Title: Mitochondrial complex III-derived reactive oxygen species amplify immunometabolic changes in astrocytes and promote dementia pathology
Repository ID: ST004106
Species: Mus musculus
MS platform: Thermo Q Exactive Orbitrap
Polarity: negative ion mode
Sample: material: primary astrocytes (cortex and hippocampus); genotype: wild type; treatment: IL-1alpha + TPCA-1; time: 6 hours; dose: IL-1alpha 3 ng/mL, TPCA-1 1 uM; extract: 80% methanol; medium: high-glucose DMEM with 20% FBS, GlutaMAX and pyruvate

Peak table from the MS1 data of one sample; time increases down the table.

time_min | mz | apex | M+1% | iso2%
11.65 | 251.989 | 2.6e5 | - | -
11.65 | 144.066 | 2.0e5 | - | -
11.65 | 143.071 | 1.3e5 | - | -
11.65 | 171.102 | 7.7e4 | - | -
11.65 | 286.104 | 7.0e4 | - | -
11.65 | 227.015 | 5.3e4 | - | -
11.65 | 440.050 | 5.3e4 | - | -
11.65 | 179.035 | 4.8e4 | - | -
11.65 | 418.068 | 4.2e4 | - | -
11.65 | 402.125 | 3.2e4 | - | -
11.67 | 266.004 | 3.6e5 | - | -
11.67 | 231.955 | 1.8e5 | - | -
11.67 | 230.007 | 1.3e5 | - | -
11.67 | 217.008 | 6.9e4 | - | -
11.67 | 236.004 | 6.0e4 | - | -
11.67 | 208.962 | 5.8e4 | - | -
11.67 | 420.074 | 4.4e4 | - | -
11.67 | 215.067 | 4.0e4 | - | -
11.67 | 269.089 | 3.8e4 | - | -
11.67 | 331.013 | 3.6e4 | - | -
11.67 | 291.027 | 3.6e4 | - | -
11.67 | 149.994 | 2.8e4 | - | -
11.69 | 154.012 | 2.0e5 | - | -
11.69 | 143.976 | 1.2e5 | - | -
11.69 | 399.029 | 7.8e4 | - | -
11.69 | 127.003 | 6.4e4 | - | -
11.69 | 222.978 | 6.1e4 | - | -
11.69 | 100.933 | 5.6e4 | - | -
11.69 | 247.971 | 4.7e4 | - | -
11.69 | 139.007 | 4.5e4 | - | -
11.69 | 421.011 | 4.5e4 | - | -
11.69 | 577.231 | 3.6e4 | - | -
11.69 | 137.003 | 3.3e4 | - | -
11.69 | 155.035 | 2.9e4 | - | -
11.69 | 141.056 | 2.8e4 | - | -
11.71 | 217.083 | 3.2e5 | 10 | -
11.71 | 287.037 | 2.9e5 | 16 | -
11.71 | 78.959 | 2.7e5 | - | -
11.71 | 266.940 | 2.4e5 | - | -
11.71 | 210.910 | 1.5e5 | - | -
